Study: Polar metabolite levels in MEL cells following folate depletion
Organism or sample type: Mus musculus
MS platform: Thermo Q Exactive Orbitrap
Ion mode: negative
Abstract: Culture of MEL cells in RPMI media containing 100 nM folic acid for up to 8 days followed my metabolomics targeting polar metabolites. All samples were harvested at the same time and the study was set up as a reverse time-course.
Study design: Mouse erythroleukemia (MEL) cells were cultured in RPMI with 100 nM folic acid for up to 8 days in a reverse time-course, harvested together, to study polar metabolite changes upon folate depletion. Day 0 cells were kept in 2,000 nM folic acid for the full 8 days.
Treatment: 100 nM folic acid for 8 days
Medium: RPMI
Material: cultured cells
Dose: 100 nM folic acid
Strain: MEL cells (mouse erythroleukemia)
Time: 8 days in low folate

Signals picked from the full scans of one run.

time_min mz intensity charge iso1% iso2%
11.82 151.052 4.1e4 - - -
11.82 197.959 4.0e4 - - -
11.82 239.141 3.9e4 - - -
11.82 315.009 3.5e4 - - -
11.86 405.074 2.9e5 1 13 -
11.86 322.931 2.2e5 - - -
11.86 359.004 2.2e5 - - -
11.86 655.113 1.5e5 - - -
11.86 226.943 1.2e5 - - -
11.86 203.057 5.9e4 - - -
11.86 731.109 5.1e4 - - -
11.86 753.091 3.3e4 - - -
11.86 156.937 2.9e4 - - -
11.90 308.073 3.9e5 2 20 -
11.90 236.024 2.0e5 - - -
11.90 152.535 1.1e5 - - -
11.90 649.100 9.5e4 - - -
11.90 636.134 9.3e4 - - -
11.90 452.084 9.2e4 - - -
11.90 610.118 8.0e4 - - -
11.90 334.959 7.4e4 - - -
11.90 667.069 6.8e4 1 27 -
11.90 253.003 6.6e4 - - -
11.90 304.062 6.4e4 - - -
11.90 709.126 6.2e4 - - -
11.90 272.090 5.8e4 - - -
11.90 267.036 5.6e4 - - -
11.90 148.965 5.4e4 - - -
11.90 307.570 4.9e4 - - -
11.90 235.027 4.0e4 - - -
11.90 185.083 3.9e4 - - -
11.90 211.035 3.9e4 - - -
11.90 94.984 3.9e4 - - -
11.90 127.040 3.6e4 - - -
11.90 639.138 3.3e4 - - -
11.90 326.189 3.2e4 - - -
11.90 677.096 3.1e4 - - -
11.90 242.962 3.0e4 - - -
11.90 309.173 2.8e4 - - -
11.90 131.072 2.8e4 - - -
11.90 70.350 2.7e4 - - -
11.90 221.083 2.7e4 - - -
11.94 275.089 1.8e5 - - -
11.94 125.900 1.2e5 - - -
11.94 338.006 6.9e4 - - -
11.94 160.950 5.7e4 - - -
11.94 656.116 4.4e4 - - -
11.94 278.003 4.2e4 - - -
11.94 323.063 3.8e4 - - -
11.94 355.981 3.6e4 - - -
11.94 235.171 3.4e4 - - -
11.94 118.051 3.4e4 - - -
11.94 154.960 2.7e4 - - -
11.98 281.016 3.0e5 1 11 -
11.98 293.535 2.4e5 - - -
11.98 232.011 1.7e5 - - -
11.98 278.999 1.4e5 - - -
11.98 308.979 1.3e5 - - -
11.98 263.005 7.2e4 - - -
11.98 138.988 5.9e4 - - -
11.98 262.954 5.6e4 - - -
11.98 294.037 4.2e4 - - -
11.98 189.041 3.6e4 - - -
11.98 225.538 3.3e4 - - -
11.98 211.098 2.6e4 - - -
12.01 463.969 2.3e5 - - -
12.01 349.043 1.9e5 - - -
12.01 558.041 1.0e5 2 49 -
12.01 289.950 9.6e4 - - -
12.01 132.995 8.4e4 - - -
12.01 554.126 6.1e4 - - -
12.01 314.947 5.3e4 - - -
12.01 93.035 3.7e4 - - -
12.01 277.057 3.2e4 - - -
12.01 169.087 3.0e4 - - -
12.01 72.993 3.0e4 - - -
12.01 146.025 2.9e4 - - -
12.01 174.963 2.6e4 - - -
12.05 96.960 4.3e5 - - -
12.05 270.940 3.6e5 1 11 -
12.05 275.018 3.4e5 - - -
12.05 261.073 3.0e5 - - -
12.05 209.977 2.3e5 - - -
12.05 287.954 2.2e5 - - -
12.05 366.929 1.7e5 1 18 -
12.05 348.918 1.3e5 - - -
12.05 269.944 9.6e4 - - -
12.05 518.958 8.9e4 1 25 -
12.05 566.029 5.4e4 - - -
12.05 211.972 4.6e4 - - -
12.05 372.984 4.0e4 - - -
12.05 365.932 3.9e4 - - -
12.05 186.965 3.7e4 - - -
12.05 102.020 3.3e4 - - -
12.05 112.936 3.1e4 - - -
12.05 151.052 2.9e4 - - -
12.05 505.461 2.3e4 - - -
12.09 247.058 4.8e5 1 11 -
12.09 542.929 2.8e5 - - -
12.09 482.992 1.8e5 - - -
12.09 417.024 1.2e5 - - -
12.09 526.912 1.0e5 - - -
12.09 229.047 1.0e5 - - -
12.09 258.976 7.2e4 - - -
12.09 144.946 5.4e4 - - -
12.09 501.218 4.8e4 - - -
12.09 160.026 3.8e4 - - -
12.09 513.449 2.6e4 - - -
12.13 252.960 4.5e5 - - -
12.13 501.936 3.1e5 1 9 -
12.13 200.994 2.9e5 2 14 -
12.13 359.990 2.5e5 - - -
12.13 240.978 2.3e5 - - -
12.13 259.951 2.2e5 - - -
12.13 158.926 1.8e5 - - -
12.13 535.885 1.6e5 - - -
12.13 267.439 1.6e5 - - -
12.13 264.943 1.5e5 - - -
12.13 512.925 1.1e5 2 36 -
12.13 392.905 9.9e4 - - -
12.13 500.963 8.4e4 - - -
12.13 560.941 8.3e4 - - -
12.13 735.936 7.9e4 - - -
12.13 502.437 7.1e4 2 41 -
12.13 542.891 6.7e4 - - -
12.13 120.743 6.3e4 - - -
12.13 522.943 5.8e4 - - -
12.13 490.949 5.6e4 - - -
12.13 125.036 5.3e4 - - -
12.13 505.438 5.0e4 - - -
12.13 158.922 3.8e4 - - -
12.13 515.928 2.8e4 - - -
12.17 302.967 3.5e5 - - -
12.17 360.972 3.3e5 - - -
12.17 414.973 2.7e5 - - -
12.17 96.978 2.1e5 - - -
12.17 282.954 1.8e5 - - -
12.17 174.938 1.7e5 - - -
12.17 111.020 1.6e5 - - -
12.17 306.999 1.2e5 - - -
12.17 421.962 1.1e5 2 30 -
12.17 966.938 1.1e5 - - -
12.17 304.983 1.1e5 - - -
12.17 320.978 9.8e4 - - -
12.17 586.938 6.7e4 - - -
12.17 440.943 5.8e4 - - -
12.17 241.012 5.5e4 - - -
12.17 376.937 5.4e4 - - -
12.17 206.003 5.3e4 - - -
12.17 988.912 4.9e4 - - -
12.17 176.936 4.7e4 - - -
12.17 398.957 4.5e4 - - -
12.17 822.963 4.4e4 - - -
12.17 524.932 4.3e4 - - -
12.17 285.988 4.1e4 - - -
12.17 154.088 3.9e4 - - -
12.17 157.051 3.6e4 - - -
12.17 513.920 3.5e4 - - -
12.17 152.928 3.0e4 - - -
12.17 200.987 2.9e4 - - -
12.19 509.423 3.5e4 - - -
12.21 272.042 1.1e5 - - -
12.21 144.981 8.6e4 - - -
12.21 437.926 8.4e4 - - -
12.21 152.918 8.0e4 - - -
12.21 580.932 7.9e4 - - -
12.21 602.913 7.7e4 - - -
12.21 195.927 7.6e4 - - -
12.21 169.493 6.7e4 - - -
12.21 362.052 5.6e4 - - -
12.21 168.013 4.7e4 - - -
12.21 376.947 4.3e4 - - -
12.21 140.036 4.2e4 - - -
12.21 505.461 2.5e4 - - -
12.25 191.010 5.0e5 - - -
12.25 196.924 3.9e5 - - -
12.25 98.956 2.7e5 - - -
12.25 436.957 2.4e5 - - -
12.25 138.971 1.9e5 - - -
12.25 264.953 1.7e5 - - -
12.25 211.002 1.2e5 1 25 -
12.25 335.990 1.1e5 - - -
12.25 409.045 1.0e5 - - -
12.25 196.932 9.6e4 - - -
12.25 113.000 6.1e4 - - -
12.25 388.936 6.1e4 - - -
12.25 176.917 5.4e4 - - -
12.25 678.991 4.9e4 - - -
12.25 363.036 4.4e4 - - -
12.25 131.072 4.0e4 - - -
12.25 74.994 3.9e4 - - -
12.25 134.917 2.9e4 - - -
12.28 85.030 4.9e5 - - -
12.28 87.009 4.7e5 - - -
12.28 375.039 4.3e5 - - -
12.28 212.990 3.8e5 - - -
12.28 391.034 3.7e5 1 10 -
12.28 217.017 2.9e5 - - -
12.28 118.942 2.9e5 - - -
12.28 125.900 1.4e5 - - -
12.28 246.978 1.4e5 - - -
12.28 310.970 1.2e5 - - -
12.28 374.043 1.1e5 - - -
12.28 95.006 9.1e4 - - -
12.28 390.038 8.3e4 - - -
12.28 458.939 8.1e4 - - -
12.28 463.006 6.9e4 - - -
12.28 216.020 6.1e4 - - -
12.28 214.987 5.9e4 - - -
12.28 269.249 5.6e4 - - -
12.28 97.960 4.6e4 - - -
12.28 160.062 3.3e4 - - -
12.28 91.040 3.2e4 - - -
12.28 158.935 2.9e4 - - -
12.32 191.012 5.2e5 - - -
12.32 213.002 2.6e5 - - -
12.32 231.001 1.5e5 - - -
12.32 228.967 9.3e4 - - -
12.32 406.994 5.4e4 - - -
12.32 358.056 5.2e4 - - -
12.32 152.535 4.0e4 - - -
12.32 142.981 3.5e4 - - -
12.36 191.028 3.3e5 - - -
12.36 190.933 1.8e5 - - -
12.36 191.033 1.8e5 - - -
12.36 191.092 1.3e5 - - -
12.36 191.035 1.2e5 - - -
12.36 191.004 8.7e4 - - -
12.36 493.455 6.2e4 - - -
12.36 579.948 5.9e4 - - -
12.36 234.984 4.0e4 - - -
12.36 213.991 3.7e4 - - -
12.36 299.030 3.5e4 - - -
12.36 72.970 3.5e4 - - -
12.36 117.056 3.1e4 - - -
12.36 233.155 2.9e4 - - -
12.40 371.976 3.3e5 - - -
12.40 183.997 1.1e5 - - -
12.40 259.459 6.5e4 - - -
12.40 266.947 5.6e4 - - -
12.40 240.486 5.5e4 - - -
12.40 205.036 4.4e4 - - -
12.40 130.999 4.3e4 - - -
12.40 601.928 3.9e4 - - -
12.40 104.036 3.8e4 - - -
12.40 126.020 3.7e4 - - -
12.40 191.043 3.2e4 - - -
12.40 541.946 2.8e4 - - -
12.40 580.261 2.8e4 - - -
12.40 185.112 2.5e4 - - -
12.44 503.948 5.3e5 1 36 15
12.44 252.469 1.9e5 - - -
12.44 301.532 1.7e5 2 23 -
12.44 365.038 1.7e5 - - -
12.44 537.936 1.4e5 - - -
12.44 98.967 1.3e5 - - -
12.44 519.925 1.2e5 - - -
12.44 191.006 1.1e5 - - -
12.44 191.037 7.1e4 - - -
12.44 492.964 6.2e4 - - -
12.44 521.959 5.9e4 - - -
12.44 525.944 5.5e4 - - -
12.44 500.953 4.2e4 - - -
12.44 265.021 3.9e4 - - -
12.44 534.901 3.8e4 - - -
12.44 128.072 3.3e4 - - -
12.44 145.062 2.7e4 - - -
12.44 511.941 2.5e4 - - -
12.44 277.145 2.5e4 - - -
12.48 503.962 2.9e5 1 7 -
12.48 450.950 1.4e5 1 22 -
12.48 260.476 1.2e5 - - -
12.48 322.046 8.2e4 - - -
12.48 264.976 6.5e4 - - -
12.48 174.948 6.0e4 - - -
12.48 525.928 4.0e4 - - -
12.48 163.062 3.9e4 - - -
12.48 94.984 3.5e4 - - -
12.48 336.329 3.5e4 - - -
12.48 626.056 3.1e4 - - -
12.48 449.953 3.0e4 - - -
12.48 169.088 2.7e4 - - -
12.52 312.009 8.2e4 - - -
12.52 541.907 5.8e4 - - -
12.52 250.987 4.6e4 - - -
12.52 191.039 3.6e4 - - -
12.52 501.444 3.3e4 - - -
12.52 523.947 2.5e4 - - -
12.56 500.973 1.4e5 1 16 -
12.56 368.057 3.0e4 - - -
12.56 85.013 2.7e4 - - -
12.56 399.012 2.5e4 - - -
12.60 319.032 7.6e4 - - -
12.60 142.999 5.3e4 - - -
12.60 133.087 3.3e4 - - -
12.60 131.072 3.0e4 - - -
12.60 328.060 2.6e4 - - -
12.64 125.900 9.5e4 - - -
12.64 131.083 5.0e4 - - -
12.64 132.031 4.4e4 - - -
12.64 187.098 3.5e4 - - -
12.64 154.051 2.9e4 - - -
12.64 221.083 2.6e4 - - -
12.64 114.952 2.5e4 - - -
12.64 227.093 2.4e4 - - -
12.68 117.020 3.6e5 - - -
12.68 154.999 6.1e4 - - -
12.68 402.274 3.9e4 - - -
12.68 212.835 3.4e4 - - -
12.68 184.969 2.8e4 - - -
12.68 158.945 2.6e4 - - -
12.68 429.022 2.6e4 - - -
12.71 247.010 2.7e5 - - -
12.71 410.916 5.1e4 - - -
12.71 336.900 4.8e4 - - -
12.71 132.868 4.4e4 - - -
12.71 175.034 3.2e4 - - -
12.71 224.917 2.5e4 - - -
12.75 189.005 2.2e5 - - -
12.75 410.928 8.5e4 - - -
12.75 422.089 6.9e4 - - -
12.75 164.985 3.1e4 - - -
12.75 134.865 2.9e4 - - -
12.79 73.030 7.3e4 - - -
12.79 275.987 5.6e4 - - -
12.79 263.476 3.4e4 - - -
12.79 72.993 3.4e4 - - -
12.79 252.054 3.1e4 - - -
12.79 129.015 2.9e4 - - -
12.79 199.006 2.7e4 - - -
12.79 102.028 2.4e4 - - -
12.83 276.984 2.0e5 - - -
12.83 154.966 1.6e5 - - -
12.83 354.962 9.3e4 - - -
12.83 194.992 4.0e4 - - -
12.83 432.940 3.8e4 - - -
12.83 159.114 3.7e4 - - -
12.83 295.886 3.2e4 - - -
12.83 287.042 2.7e4 - - -
12.83 347.027 2.7e4 - - -
12.83 297.884 2.6e4 - - -
12.87 228.933 6.3e4 - - -
12.87 117.056 3.1e4 - - -
12.87 424.954 2.8e4 - - -
12.87 211.098 2.7e4 - - -
12.87 242.177 2.4e4 - - -
12.91 338.050 1.9e5 - - -
12.91 125.901 1.0e5 - - -
12.91 351.058 5.6e4 - - -
12.91 235.171 3.6e4 - - -
12.91 253.003 3.5e4 - - -
12.91 328.060 3.4e4 - - -
12.91 131.024 3.1e4 - - -
12.91 307.066 2.7e4 - - -
12.95 89.025 4.9e5 - - -
12.95 197.987 3.9e5 1 8 5
12.95 367.053 2.6e5 - - -
12.95 191.013 9.1e4 - - -
12.95 326.044 6.5e4 - - -
12.95 229.013 5.6e4 - - -
12.95 219.052 4.3e4 - - -
12.95 138.971 3.5e4 - - -
12.95 153.997 3.3e4 - - -
12.95 337.042 3.0e4 - - -
12.95 203.050 2.9e4 - - -
12.95 465.984 2.7e4 - - -
12.95 221.083 2.7e4 - - -
12.95 286.920 2.6e4 - - -
12.99 524.985 3.3e5 1 15 -
12.99 295.996 4.0e4 - - -
13.03 78.959 1.9e5 - - -
13.03 390.983 1.1e5 - - -
13.03 546.952 8.3e4 - - -
13.03 356.977 7.5e4 - - -
13.03 385.064 6.4e4 - - -
13.03 261.989 4.4e4 - - -
13.03 148.034 4.0e4 - - -
13.03 445.018 3.5e4 - - -
13.03 94.978 3.2e4 - - -
13.03 166.015 3.1e4 - - -
13.03 122.033 2.4e4 - - -
13.05 265.149 6.0e4 - - -
13.05 197.959 4.5e4 - - -
13.05 272.973 4.5e4 - - -
13.05 383.048 3.4e4 - - -
13.05 314.008 3.3e4 - - -
13.05 158.926 3.2e4 - - -
13.05 296.991 2.9e4 - - -
13.05 308.073 2.8e4 - - -
13.05 249.026 2.6e4 - - -
13.05 625.962 2.6e4 - - -
13.08 559.933 2.9e5 1 13 -
13.08 279.462 6.1e4 - - -
13.08 295.997 5.1e4 1 33 -
13.08 260.489 4.1e4 - - -
13.08 562.936 3.9e4 - - -
13.08 272.993 3.4e4 - - -
13.08 501.218 3.1e4 - - -
13.08 587.934 2.7e4 - - -
13.08 554.955 2.6e4 - - -
